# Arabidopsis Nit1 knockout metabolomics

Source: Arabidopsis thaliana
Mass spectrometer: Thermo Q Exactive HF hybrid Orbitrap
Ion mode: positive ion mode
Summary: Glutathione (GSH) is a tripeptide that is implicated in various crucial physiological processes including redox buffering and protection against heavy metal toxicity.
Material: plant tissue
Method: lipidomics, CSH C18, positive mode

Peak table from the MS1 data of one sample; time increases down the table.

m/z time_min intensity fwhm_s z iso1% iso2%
375.3222 1.52 6.2e5 3 1 23 -
261.2428 1.53 1.3e6 2 1 18 7
403.2333 1.53 1.1e6 3 1 29 -
448.2911 1.53 9.6e5 2 1 27 -
425.2152 1.53 7.1e5 2 1 24 -
619.4356 1.53 7.0e5 3 1 35 -
278.2695 1.53 6.8e5 2 - - -
522.3564 1.53 5.7e5 3 1 26 -
149.0236 1.54 3.7e6 4 - - -
321.2405 1.54 5.7e5 3 - - -
315.1749 1.54 5.7e5 2 1 20 -
163.1331 1.55 1.4e6 34 - - -
293.2479 1.56 1.5e6 2 1 17 -
634.4532 1.56 6.7e5 4 1 33 -
617.4210 1.56 5.2e5 19 - - -
676.4562 1.57 4.8e6 3 1 36 5
510.3562 1.57 4.5e6 3 1 27 6
485.2905 1.57 2.4e6 3 1 33 6
530.3485 1.57 2.3e6 3 1 30 5
523.2673 1.57 1.4e6 4 1 33 -
507.2725 1.57 9.0e5 3 1 32 -
590.4271 1.57 8.2e5 3 1 30 -
501.2855 1.57 5.9e5 4 1 33 -
546.4009 1.58 8.8e5 3 1 33 -
541.3721 1.58 6.5e5 3 1 30 -
546.3437 1.58 6.2e5 5 1 33 -
583.4156 1.59 2.9e6 4 1 39 10
370.2956 1.59 1.5e6 3 1 22 -
242.2846 1.59 1.1e6 3 1 15 -
458.3482 1.59 1.1e6 3 1 28 -
414.3219 1.59 9.9e5 3 1 21 -
502.3741 1.59 9.3e5 3 1 40 8
375.2511 1.60 6.7e5 3 1 22 -
149.0236 1.61 4.0e6 4 - - -
299.2585 1.61 1.8e6 4 1 19 -
344.3164 1.61 9.2e5 5 1 23 -
321.2406 1.61 6.2e5 4 1 21 -
284.3315 1.61 8.6e5 3 1 26 -
784.4773 1.62 5.9e5 3 1 49 7
214.0804 1.63 1.2e6 7 - - -
702.4719 1.64 2.3e6 5 1 40 12
375.3222 1.64 1.0e6 3 1 22 -
172.1334 1.64 5.8e5 2 - - -
634.4090 1.64 5.8e5 3 1 37 -
671.2730 1.64 8.8e5 4 1 53 23
654.4352 1.66 6.6e5 3 1 25 -
256.3001 1.66 5.4e5 3 1 16 -
375.2686 1.67 3.2e6 2 1 27 -
314.2694 1.67 9.2e5 2 1 15 -
532.4004 1.67 8.1e5 3 1 36 5
427.2672 1.67 7.8e5 6 1 23 -
560.4320 1.67 6.9e5 3 1 47 6
422.3117 1.67 5.2e5 6 1 27 14
402.3584 1.68 2.3e6 3 1 29 6
375.2512 1.68 3.8e6 3 1 26 3
370.2957 1.68 1.1e6 3 1 23 -
214.1020 1.69 8.7e5 19 - - -
353.2690 1.69 5.9e5 3 1 26 -
149.0236 1.71 4.0e6 4 - - -
660.4247 1.71 2.6e6 2 1 38 9
692.4511 1.71 2.4e6 2 1 38 11
682.4071 1.71 6.3e5 3 1 44 -
127.5864 1.71 7.9e5 3 - - -
590.2974 1.71 7.1e5 4 1 28 28
600.3267 1.71 5.6e5 3 1 27 -
127.5895 1.71 5.6e5 2 - - -
503.3205 1.74 7.9e5 3 1 24 -
174.1280 1.75 4.9e6 3 1 12 -
639.4033 1.75 5.4e5 17 - - -
718.4670 1.76 8.0e5 4 1 42 16
163.1331 1.78 1.3e6 8 - - -
786.4931 1.79 8.3e5 3 1 49 15
674.4409 1.79 8.3e5 6 - - -
427.2673 1.82 7.0e5 3 1 25 -
581.3999 1.82 6.2e5 19 - - -
422.3118 1.82 5.0e5 3 1 31 -
376.2488 1.83 2.9e6 2 1 22 -
353.1729 1.83 1.5e6 3 1 21 -
331.1909 1.84 4.9e6 3 1 23 2
408.2304 1.84 1.4e6 2 1 28 -
251.0471 1.85 2.9e6 3 1 12 -
363.1724 1.85 8.9e5 3 1 21 -
676.4197 1.85 6.4e5 3 1 38 7
401.2843 1.85 5.5e5 3 1 37 -
700.4564 1.86 5.6e5 7 - - -
375.2687 1.86 5.5e5 3 1 32 -
812.5090 1.87 7.3e5 4 1 51 15
336.3116 1.89 7.2e5 3 - - -
380.3371 1.89 4.9e5 3 - - -
523.2466 1.89 5.3e6 4 1 33 12
529.3281 1.89 4.2e6 3 - - -
125.5767 1.89 2.7e6 3 - - -
986.6006 1.89 2.5e6 2 1 63 25
553.3281 1.89 2.4e6 3 1 36 -
189.1123 1.89 2.3e6 3 1 12 -
125.5797 1.89 2.0e6 3 - - -
586.4116 1.89 1.8e6 3 1 35 -
133.1013 1.89 1.8e6 3 1 7 -
163.1331 1.89 1.7e6 23 - - -
132.5844 1.89 1.5e6 3 - - -
558.3800 1.89 1.3e6 3 1 39 -
121.3201 1.89 1.2e6 3 - - -
467.2794 1.89 1.1e6 3 1 31 -
171.1018 1.89 1.0e6 3 - - -
132.5876 1.89 1.0e6 3 - - -
572.3583 1.89 1.0e6 3 1 31 -
149.0966 1.89 8.8e5 3 - - -
125.8274 1.89 8.4e5 3 - - -
121.3229 1.89 7.9e5 3 - - -
516.3331 1.89 7.8e5 3 1 40 -
1007.5287 1.89 7.6e5 3 1 72 -
275.2586 1.89 7.4e5 2 - - -
666.4362 1.89 7.2e5 3 1 32 -
544.3644 1.89 7.2e5 4 1 43 -
351.1807 1.89 7.0e5 2 - - -
125.8304 1.89 5.9e5 3 - - -
565.2312 1.89 5.7e5 3 - - -
319.1908 1.89 5.7e5 2 - - -
132.8352 1.89 5.2e5 3 - - -
575.2605 1.89 5.0e5 3 1 21 -
131.1626 1.91 5.7e5 19 - - -
435.2895 1.91 6.8e5 4 1 45 -
770.4616 1.95 8.1e5 3 1 40 -
149.0236 1.96 4.6e6 4 - - -
574.4118 1.96 1.9e6 3 1 39 8
602.4438 1.96 1.6e6 3 1 43 10
579.3666 1.96 1.5e6 2 1 41 10
393.2795 1.96 6.8e5 4 1 29 -
479.3525 1.96 6.1e5 3 1 33 -
133.1013 1.97 5.5e5 2 1 11 -
820.4757 1.97 5.2e5 3 1 49 -
532.3549 1.98 2.2e6 4 1 15 -
986.6005 1.98 2.0e6 2 1 69 29
189.1124 1.98 1.3e6 3 1 10 -
1007.5297 1.98 7.3e5 3 1 56 28
467.2796 1.98 5.0e5 3 1 27 -
337.2014 1.99 3.9e6 3 1 21 -
565.2312 1.99 5.4e5 4 1 40 40
121.3201 1.99 5.0e5 3 - - -
285.2217 2.00 9.7e5 6 1 25 -
149.0963 2.00 7.7e5 3 1 15 -
652.4559 2.01 4.8e5 3 1 30 -
786.4931 2.01 9.8e5 3 1 46 -
303.2323 2.01 7.4e5 3 1 18 -
439.3578 2.02 8.2e5 3 1 38 -
618.4247 2.02 7.2e5 15 - - -
756.4458 2.04 5.9e5 3 1 42 -
259.2060 2.05 3.3e6 3 1 20 -
678.4725 2.06 5.2e5 2 1 38 -
704.4875 2.07 4.8e6 3 1 40 10
437.3420 2.07 6.0e5 2 1 27 -
502.3171 2.08 2.6e6 3 1 30 6
487.2968 2.09 5.9e5 3 - - -
300.2901 2.11 7.8e5 3 1 22 -
305.2480 2.11 5.3e5 3 1 30 -
623.4081 2.11 3.2e6 3 1 46 11
479.3528 2.11 2.2e6 3 1 37 7
537.3559 2.11 1.8e6 3 1 33 6
255.2322 2.11 1.7e6 3 1 19 -
524.3719 2.11 9.5e5 3 1 32 -
560.4321 2.11 8.1e5 3 1 38 -
646.4847 2.12 5.5e5 3 1 45 -
377.2667 2.15 2.9e6 3 1 20 -
684.4224 2.16 1.6e6 3 1 38 12
372.3111 2.16 8.9e5 3 1 24 -
706.4043 2.17 8.1e5 3 1 39 -
141.0006 2.18 3.0e6 52 1 8 -
181.1225 2.18 1.4e6 4 1 14 -
214.1021 2.18 1.1e6 38 - - -
530.3130 2.18 7.9e5 3 1 34 -
565.4049 2.18 2.8e6 4 1 47 9
283.2059 2.18 5.1e5 3 2 35 -
991.5561 2.21 1.2e6 2 1 60 22
337.2014 2.21 1.0e6 3 1 22 -
544.3270 2.21 6.7e5 3 - - -
376.2638 2.21 9.8e5 3 - - -
523.2465 2.21 8.1e5 3 1 31 -
720.4825 2.22 1.5e6 5 1 48 11
650.4402 2.25 8.7e5 4 1 40 5
581.4000 2.26 7.2e5 2 1 54 -
482.4060 2.27 5.9e5 3 1 28 -
572.3594 2.28 6.6e5 3 1 41 -
623.4081 2.28 3.8e6 3 1 45 12
544.3278 2.28 3.0e6 3 1 35 7
260.2378 2.28 8.9e5 3 1 25 -
646.4845 2.28 7.9e5 4 1 46 14
141.0006 2.29 3.1e6 7 1 7 -
181.1225 2.29 2.9e6 3 1 12 -
438.3796 2.29 8.4e5 3 1 23 -
259.1478 2.29 5.7e5 10 - - -
256.2638 2.30 4.6e6 3 1 18 2
394.3533 2.30 8.5e5 3 1 28 -
801.4772 2.31 7.4e5 4 1 41 -
350.3270 2.31 6.5e5 3 1 26 -
427.3034 2.31 6.2e5 4 1 26 -
678.4355 2.31 2.3e6 3 1 32 7
502.3170 2.31 1.3e6 3 1 31 -
387.2799 2.31 9.9e5 3 1 31 -
569.4032 2.31 8.4e5 2 1 41 -
700.4178 2.31 6.4e5 3 1 32 -
